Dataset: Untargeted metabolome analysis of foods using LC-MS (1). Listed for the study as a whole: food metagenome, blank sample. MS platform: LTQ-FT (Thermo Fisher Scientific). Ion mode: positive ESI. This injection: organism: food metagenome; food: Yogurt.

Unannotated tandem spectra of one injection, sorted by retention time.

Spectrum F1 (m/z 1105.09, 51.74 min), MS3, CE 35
836.9678: 385
838.2817: 552
902.7823: 411
958.8719: 500
976.1194: 432
977.7954: 714
978.4856: 454
1007.2295: 673
1023.3824: 428
1048.2361: 1000

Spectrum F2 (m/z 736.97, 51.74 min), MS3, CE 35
445.3044: 89
517.8757: 78
608.2794: 141
616.0212: 92
616.6833: 78
629.0738: 133
661.4584: 413
664.2712: 83
689.7567: 126
699.0715: 1000

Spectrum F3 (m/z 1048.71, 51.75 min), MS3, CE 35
893.6450: 442
919.6455: 974
921.6548: 451
927.9663: 490
950.5244: 618
983.4423: 508
992.2997: 656
1025.7817: 796
1034.1396: 899
1034.8008: 1000

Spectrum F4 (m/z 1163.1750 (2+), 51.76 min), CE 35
1048.0728: 760
1094.7356: 282
1104.8284: 1000
1151.8097: 796
1264.8939: 293
1460.9906: 632
1583.9823: 291
1885.0502: 416
1981.5281: 672
1982.2535: 629

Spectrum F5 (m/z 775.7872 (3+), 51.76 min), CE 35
699.0963: 109
736.8414: 1000
738.0659: 46
792.5535: 41
943.1147: 194
1048.1885: 750
1104.7958: 419
1174.5695: 39
1987.5085: 70
1997.6121: 99

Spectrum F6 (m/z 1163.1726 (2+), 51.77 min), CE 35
898.6793: 349
1048.1575: 754
1094.7673: 316
1104.6239: 1000
1151.8373: 710
1264.8258: 297
1427.6625: 279
1461.0681: 864
1583.8862: 298
1885.1515: 460

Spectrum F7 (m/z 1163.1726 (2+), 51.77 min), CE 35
865.3053: 234
1048.3196: 1000
1104.8759: 823
1151.7238: 412
1152.7981: 205
1460.9539: 429
1461.9387: 282
1583.9199: 201
1585.0714: 214
1885.1007: 191

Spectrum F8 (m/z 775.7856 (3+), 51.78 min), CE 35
736.8205: 1000
943.0352: 164
1048.1216: 838
1104.6514: 542
1960.8221: 413
1968.3654: 120
1981.4143: 109
1985.0219: 138
1989.7650: 126
1998.8783: 546

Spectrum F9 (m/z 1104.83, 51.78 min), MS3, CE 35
711.5760: 335
931.5698: 340
950.1089: 458
976.2505: 402
1020.6577: 586
1026.3175: 326
1039.3092: 422
1048.1829: 1000
1048.9265: 405
1090.3497: 500

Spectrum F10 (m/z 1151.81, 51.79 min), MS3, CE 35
441.4807: 123
666.4656: 153
693.9627: 104
711.1959: 113
989.6299: 192
1006.8070: 185
1034.6366: 406
1052.7268: 1000
1133.8088: 621
1134.6879: 488

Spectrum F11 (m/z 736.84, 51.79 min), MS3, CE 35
280.5208: 60
616.5559: 66
629.2409: 74
661.4481: 238
664.2827: 51
668.5594: 60
672.4926: 70
689.7283: 118
699.0084: 1000
723.4833: 56

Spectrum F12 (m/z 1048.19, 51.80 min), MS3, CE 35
846.0841: 176
864.7118: 371
921.4734: 282
950.0916: 257
956.5684: 177
957.7100: 199
983.7886: 194
991.5779: 356
1020.7095: 182
1034.1488: 1000

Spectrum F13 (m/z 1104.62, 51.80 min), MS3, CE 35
719.5007: 593
763.3915: 742
772.6270: 441
843.5206: 614
976.2668: 1000
1031.5361: 519
1034.2433: 890
1048.1088: 854
1069.2769: 503
1090.7090: 809

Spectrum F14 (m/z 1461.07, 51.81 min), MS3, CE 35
719.4144: 77
876.5197: 66
1130.9272: 75
1264.8273: 76
1315.6752: 72
1343.9639: 249
1361.9374: 1000
1425.9386: 76
1442.9857: 135
1443.9269: 253

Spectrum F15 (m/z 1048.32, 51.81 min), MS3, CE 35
400.2210: 306
683.9204: 394
776.9080: 518
897.6697: 555
910.0903: 404
921.5717: 375
926.1404: 1000
927.5289: 321
935.0681: 679
1034.4617: 309

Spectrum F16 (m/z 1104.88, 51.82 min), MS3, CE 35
568.5085: 441
837.8878: 789
920.3596: 555
921.7224: 421
941.0044: 521
956.1481: 562
1020.9037: 449
1023.2869: 593
1040.8031: 1000
1091.2102: 654

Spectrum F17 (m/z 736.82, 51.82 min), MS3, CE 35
324.8695: 93
484.3204: 200
495.3983: 98
605.4963: 89
640.9933: 99
651.9854: 497
661.7423: 351
668.6119: 98
699.0662: 1000
708.4717: 93

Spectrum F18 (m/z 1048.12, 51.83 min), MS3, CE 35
542.2117: 524
780.4102: 637
808.4736: 919
864.6993: 703
876.8126: 516
917.5209: 733
921.6477: 764
942.9642: 1000
984.1152: 707
1020.6747: 728

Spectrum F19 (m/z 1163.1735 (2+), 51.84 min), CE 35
865.4688: 271
1048.0187: 367
1048.7327: 452
1094.8021: 241
1105.0911: 1000
1151.7716: 558
1152.7582: 292
1460.9745: 494
1462.0406: 267
1960.9669: 392

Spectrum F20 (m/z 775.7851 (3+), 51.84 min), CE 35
736.8130: 452
1048.0890: 337
1104.7644: 227
1917.7198: 1000
1942.9186: 220
1944.7689: 392
1965.8674: 266
1984.8497: 420
1994.1522: 300
1995.0085: 182

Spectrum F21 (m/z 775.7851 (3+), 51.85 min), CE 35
699.3130: 104
736.9164: 1000
737.7047: 62
792.6463: 45
943.2392: 228
1048.3104: 865
1049.3386: 72
1104.5704: 200
1105.2103: 211
1973.9359: 47

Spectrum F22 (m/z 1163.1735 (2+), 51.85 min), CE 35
865.4479: 195
1048.5200: 459
1049.1400: 279
1095.8375: 169
1105.3909: 1000
1151.8424: 311
1152.8212: 303
1461.0106: 276
1461.9047: 471
1886.1443: 255

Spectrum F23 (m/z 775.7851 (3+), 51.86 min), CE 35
576.6518: 41
699.3298: 103
737.0350: 1000
943.1101: 99
943.7369: 113
1048.0443: 243
1048.6946: 571
1104.9797: 389
1940.8837: 77
1982.5378: 36

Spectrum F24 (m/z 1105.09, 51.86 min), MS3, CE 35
719.5020: 382
838.5155: 498
950.1390: 521
953.0839: 313
958.7141: 306
976.4310: 782
999.9059: 309
1048.0724: 811
1048.6897: 803
1090.8274: 1000

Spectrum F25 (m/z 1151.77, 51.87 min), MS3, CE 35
625.6799: 278
729.4857: 160
876.5975: 157
989.7842: 381
1006.6483: 359
1034.6702: 585
1052.6801: 1000
1053.2961: 168
1133.6831: 594
1134.7443: 322

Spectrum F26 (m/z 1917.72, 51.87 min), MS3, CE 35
1779.1714: 285
1798.6702: 119
1800.9561: 276
1862.6182: 263
1863.5422: 208
1882.8762: 169
1886.1443: 108
1900.1843: 327
1905.4641: 1000
1913.4988: 230

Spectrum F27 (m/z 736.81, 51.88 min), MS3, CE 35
432.7539: 101
489.3005: 171
556.3217: 154
574.4288: 89
608.3989: 136
615.8118: 164
628.9240: 126
661.4941: 1000
698.9839: 666
702.4213: 102

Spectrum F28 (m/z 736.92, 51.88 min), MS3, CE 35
356.4142: 93
418.9272: 85
445.1845: 228
518.2922: 94
608.3335: 137
616.1724: 82
628.9828: 137
661.4354: 810
672.9254: 397
699.2092: 1000

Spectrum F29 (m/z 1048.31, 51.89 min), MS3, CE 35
668.4218: 318
719.5180: 257
864.7694: 278
893.3776: 474
921.5637: 467
977.6101: 242
991.4780: 464
992.3494: 543
1020.7505: 379
1034.3802: 1000

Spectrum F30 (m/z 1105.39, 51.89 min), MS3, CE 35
763.6680: 445
893.4604: 296
895.1708: 380
902.9056: 271
950.8490: 337
1034.8807: 344
1039.7136: 501
1041.0443: 713
1048.5413: 1000
1049.5981: 311

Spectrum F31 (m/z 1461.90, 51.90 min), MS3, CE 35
719.6904: 294
1203.4478: 174
1316.1649: 251
1316.8655: 306
1343.8396: 219
1345.1869: 176
1361.8561: 438
1362.9124: 1000
1443.7716: 267
1444.7719: 495

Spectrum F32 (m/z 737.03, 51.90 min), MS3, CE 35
445.2465: 135
517.8809: 106
556.2138: 137
574.2795: 172
608.4543: 146
616.4496: 196
629.3392: 141
661.4350: 1000
663.5098: 101
699.0816: 873

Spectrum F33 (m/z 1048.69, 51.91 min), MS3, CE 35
902.7672: 543
921.6113: 470
943.1982: 381
950.6807: 403
958.0214: 459
991.8086: 682
993.0144: 645
1020.7576: 373
1026.5046: 380
1034.2648: 1000

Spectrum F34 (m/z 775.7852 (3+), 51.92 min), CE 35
736.6760: 510
942.9973: 114
1048.1831: 586
1104.6304: 236
1956.8519: 169
1984.6744: 291
1991.2155: 209
1992.7594: 1000
1994.7701: 134
1998.4099: 212

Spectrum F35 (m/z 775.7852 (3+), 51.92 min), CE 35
699.2765: 112
736.3823: 64
736.9830: 1000
942.9849: 130
943.6743: 124
1048.3020: 954
1049.1538: 45
1104.6165: 245
1105.2859: 249
1982.3240: 59

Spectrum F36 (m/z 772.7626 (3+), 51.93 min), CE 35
630.3439: 668
723.0169: 1000
908.4930: 256
1057.5933: 478
1259.7069: 439
1957.0831: 362
1960.6329: 478
1971.0013: 257
1978.8749: 422
1989.4578: 368

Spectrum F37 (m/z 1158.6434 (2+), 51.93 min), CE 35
682.7824: 134
683.5829: 148
1008.6772: 154
1009.6704: 313
1057.5632: 250
1259.6555: 312
1937.0250: 585
1973.5531: 1000
1991.4742: 176
1997.5129: 224

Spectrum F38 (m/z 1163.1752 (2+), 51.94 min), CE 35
1048.8550: 1000
1095.7234: 249
1105.1095: 885
1105.7190: 428
1151.8279: 405
1152.7688: 524
1460.9757: 311
1461.9554: 667
1584.9464: 258
1886.0691: 429

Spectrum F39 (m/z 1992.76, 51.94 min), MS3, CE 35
1893.2217: 560
1910.0554: 205
1950.8511: 352
1960.8528: 220
1969.3972: 552
1974.2107: 314
1975.1030: 1000
1975.9250: 497
1983.9800: 295
1990.8716: 520

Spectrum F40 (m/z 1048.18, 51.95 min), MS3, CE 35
421.4077: 318
483.1649: 253
675.9733: 402
739.3487: 329
780.3038: 647
796.9543: 141
830.2806: 515
864.4801: 208
934.1355: 219
1012.3794: 1000

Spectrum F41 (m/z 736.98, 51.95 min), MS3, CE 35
503.7930: 69
608.2530: 57
616.3851: 76
629.1247: 84
661.3365: 306
661.9997: 197
671.3348: 97
672.6002: 176
699.0981: 1000
699.7530: 101

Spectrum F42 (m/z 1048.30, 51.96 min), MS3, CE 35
864.8582: 601
921.6804: 720
934.9008: 542
950.0969: 731
956.4661: 605
958.0366: 547
976.7037: 746
991.6016: 1000
1020.7451: 664
1034.3274: 664

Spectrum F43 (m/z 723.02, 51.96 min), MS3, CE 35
326.2615: 78
405.1606: 194
481.9524: 70
516.7554: 88
567.1638: 71
580.9068: 175
583.7438: 75
630.3329: 1000
682.9543: 78
690.2350: 143

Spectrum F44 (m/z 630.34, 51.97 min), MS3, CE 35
496.2906: 125
508.3409: 93
515.9817: 125
535.3964: 120
555.3812: 86
580.8472: 1000
607.5823: 119
612.8298: 156
616.5037: 85
621.5384: 239

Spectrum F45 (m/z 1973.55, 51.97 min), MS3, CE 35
1687.3865: 306
1878.1313: 323
1888.7549: 433
1911.9851: 424
1922.0244: 196
1940.5789: 221
1949.9172: 240
1957.2478: 254
1961.2756: 441
1970.5984: 1000

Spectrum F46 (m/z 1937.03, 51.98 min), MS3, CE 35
1753.8350: 81
1840.6335: 65
1868.3867: 60
1877.2600: 98
1886.7812: 737
1891.3206: 406
1901.5996: 1000
1929.5171: 572
1930.2520: 395
1935.1550: 102

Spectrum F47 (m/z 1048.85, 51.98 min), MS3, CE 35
780.8846: 401
863.4241: 423
888.7289: 540
893.6599: 319
901.9617: 282
949.8756: 447
975.7891: 428
991.9253: 524
1026.4602: 559
1034.7573: 1000

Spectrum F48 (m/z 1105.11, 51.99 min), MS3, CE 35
838.5726: 288
895.1267: 248
959.5546: 432
969.6324: 192
991.7576: 486
1023.6877: 439
1031.8431: 284
1040.6526: 220
1048.4849: 1000
1076.0698: 186

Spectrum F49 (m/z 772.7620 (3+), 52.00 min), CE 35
475.3919: 115
580.8640: 137
630.3282: 716
723.0220: 1000
908.5061: 297
921.3563: 122
1057.6143: 451
1084.0833: 215
1259.6678: 482
1996.4860: 152

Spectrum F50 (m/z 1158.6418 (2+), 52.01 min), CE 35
682.4370: 114
1008.6180: 123
1009.6746: 152
1057.5519: 849
1084.0251: 112
1241.7771: 117
1259.7092: 1000
1841.8698: 140
1962.1492: 94
1974.6022: 472

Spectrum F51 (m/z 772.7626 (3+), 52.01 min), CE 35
1894.2039: 154
1921.8180: 425
1934.6469: 74
1945.4363: 639
1949.9364: 219
1960.8772: 345
1982.0764: 116
1983.6935: 612
1989.3417: 82
1999.0984: 1000

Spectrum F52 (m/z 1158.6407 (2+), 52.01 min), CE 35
682.4699: 411
683.4606: 665
1007.5291: 244
1008.5879: 1000
1009.6326: 543
1898.7765: 242
1974.9913: 189
1977.9528: 411
1996.4031: 182
1999.8634: 338

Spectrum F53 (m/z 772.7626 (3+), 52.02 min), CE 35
580.9266: 154
583.4164: 122
630.3210: 626
630.9520: 103
723.1563: 1000
908.5143: 248
921.6480: 151
1057.5801: 386
1084.2266: 243
1259.6698: 413

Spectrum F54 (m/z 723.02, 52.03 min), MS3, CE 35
227.2060: 75
454.7130: 101
467.1160: 40
516.7661: 62
573.5450: 71
580.7691: 440
583.5580: 78
630.2706: 1000
679.2812: 56
690.1672: 68

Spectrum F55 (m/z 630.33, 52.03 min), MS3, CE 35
467.0389: 63
496.4012: 79
506.9550: 61
516.8337: 284
535.3294: 297
566.5990: 117
571.8792: 122
580.8016: 1000
581.6349: 62
612.2732: 98

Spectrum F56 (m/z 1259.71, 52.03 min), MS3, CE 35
610.6462: 89
707.6301: 113
806.5651: 93
1095.9148: 220
1127.8591: 122
1146.0677: 213
1224.7451: 859
1226.0240: 91
1241.6791: 1000
1242.6409: 748

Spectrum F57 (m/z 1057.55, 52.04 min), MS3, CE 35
425.1297: 169
427.3803: 98
455.4480: 85
475.1642: 100
537.3703: 87
566.1545: 110
583.3868: 1000
809.5963: 267
880.5955: 88
908.5072: 800

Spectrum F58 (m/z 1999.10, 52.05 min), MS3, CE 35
1811.7859: 296
1929.4880: 844
1954.6775: 261
1955.2839: 254
1978.5566: 369
1988.9167: 646
1990.5039: 253
1992.9434: 536
1993.9612: 1000
1996.4509: 390

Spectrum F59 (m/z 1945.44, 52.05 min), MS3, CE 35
1773.0046: 100
1783.7441: 385
1867.6704: 104
1880.4641: 160
1883.8188: 449
1908.6868: 1000
1918.2449: 110
1922.6047: 365
1934.8625: 108
1937.9299: 106

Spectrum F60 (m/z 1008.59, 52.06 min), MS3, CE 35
425.0880: 225
554.0841: 190
583.4663: 766
584.5242: 423
810.4883: 434
891.4869: 162
909.6631: 1000
980.6875: 900
990.6531: 950
991.7063: 258
